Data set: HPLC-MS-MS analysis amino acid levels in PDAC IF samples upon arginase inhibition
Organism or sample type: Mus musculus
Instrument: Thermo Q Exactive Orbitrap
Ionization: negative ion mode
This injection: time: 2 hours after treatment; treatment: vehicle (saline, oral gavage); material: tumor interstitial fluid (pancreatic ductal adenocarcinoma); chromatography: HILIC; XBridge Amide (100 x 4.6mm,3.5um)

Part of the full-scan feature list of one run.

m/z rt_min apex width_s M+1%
219.0074 12.97 1.8e4 115 -
89.0017 12.99 5.0e4 53 -
89.4173 12.99 3.7e4 37 -
130.0919 12.99 1.8e4 50 -
89.0372 12.99 1.7e4 30 -
98.9668 13.02 5.6e5 203 -
364.8896 13.04 1.7e4 31 -
119.0314 13.07 3.0e4 23 -
101.0243 13.09 5.6e5 31 -
89.4174 13.09 3.3e4 11 -
254.0154 13.09 2.7e4 105 -
142.9986 13.12 4.5e4 14 -
155.0082 13.12 2.1e4 58 -
96.9221 13.12 1.7e4 46 -
114.0561 13.15 5.3e5 51 -
114.9363 13.15 5.5e4 29 -
156.9857 13.15 3.0e4 37 -
89.0341 13.17 3.8e4 21 -
119.0307 13.20 3.2e4 41 -
125.9001 13.22 5.2e4 21 -
89.0153 13.22 4.1e4 12 -
89.0363 13.22 2.7e4 12 -
98.9718 13.30 5.0e5 46 -
73.0296 13.30 3.7e5 12 -
130.0598 13.30 1.7e4 75 -
89.4177 13.32 4.5e4 15 -
140.2396 13.32 2.2e4 21 -
312.8982 13.32 2.2e4 102 -
140.9861 13.32 2.1e4 18 -
101.0243 13.35 5.6e5 8 -
141.8005 13.35 2.0e4 65 -
119.0728 13.37 2.7e4 121 -
332.9516 13.37 2.1e4 113 -
294.9418 13.40 2.8e4 150 -
121.0299 13.42 6.8e5 6 -
73.0296 13.45 3.7e5 9 4
142.9987 13.45 4.4e4 20 -
125.9002 13.48 6.1e4 12 -
89.0363 13.48 1.8e4 17 -
90.0281 13.50 5.0e5 9 -
75.0089 13.50 3.5e5 52 -
101.0243 13.53 5.6e5 15 -
278.9286 13.53 2.0e4 147 -
89.4180 13.58 3.1e4 14 -
130.0924 13.60 2.0e4 43 -
90.0279 13.63 4.9e5 20 -
89.1999 13.63 3.3e4 17 -
89.0235 13.68 3.8e5 14 -
130.0923 13.68 1.8e4 15 -
101.0243 13.71 5.9e5 12 -
141.0115 13.73 5.2e4 63 -
156.9840 13.73 3.1e4 16 -
114.9362 13.78 4.9e4 9 -
89.0222 13.81 1.2e5 20 -
89.0371 13.86 2.0e4 15 -
121.9997 13.86 1.7e4 75 -
89.0014 13.89 5.3e4 20 -
89.4175 13.94 7.4e4 9 -
88.6345 13.94 7.1e4 11 -
141.0121 13.94 5.2e4 48 -
142.9986 13.94 3.8e4 22 -
156.9844 13.94 3.0e4 45 -
175.9533 13.94 2.3e4 124 -
398.0320 13.94 1.9e4 123 -
164.0355 13.94 1.7e4 64 -
101.0243 13.96 6.5e5 17 -
75.0089 13.96 4.1e5 25 -
176.8435 13.99 1.5e5 113 -
89.0474 13.99 5.7e4 38 -
156.9855 13.99 2.6e4 15 -
119.0172 14.02 7.0e5 32 -
270.7786 14.02 7.2e4 83 -
272.7756 14.02 2.4e4 37 -
366.8861 14.02 2.3e4 60 -
160.9077 14.02 2.0e4 32 -
362.7148 14.02 2.0e4 32 -
114.9207 14.02 1.8e4 25 -
178.8435 14.07 1.0e5 93 -
125.9002 14.07 6.3e4 43 -
257.1144 14.09 1.8e4 77 -
73.0296 14.14 3.9e5 37 -
89.4166 14.14 3.8e4 14 -
88.6354 14.14 3.8e4 21 -
108.0294 14.14 1.7e4 220 -
135.9452 14.17 2.3e4 124 -
141.0249 14.17 2.1e4 29 -
75.0089 14.19 4.5e5 20 -
89.0542 14.19 1.8e4 21 -
154.9967 14.22 2.0e4 142 -
130.0920 14.22 1.8e4 23 -
142.9987 14.24 3.7e4 23 -
237.9524 14.29 1.7e4 20 -
130.0922 14.35 1.9e4 41 -
101.0244 14.37 6.8e5 17 -
89.0150 14.40 5.1e4 14 -
157.0619 14.42 1.7e4 57 -
141.0113 14.45 5.6e4 26 -
156.9853 14.45 3.3e4 17 -
89.0152 14.45 3.2e4 20 -
135.0300 14.45 2.6e4 38 -
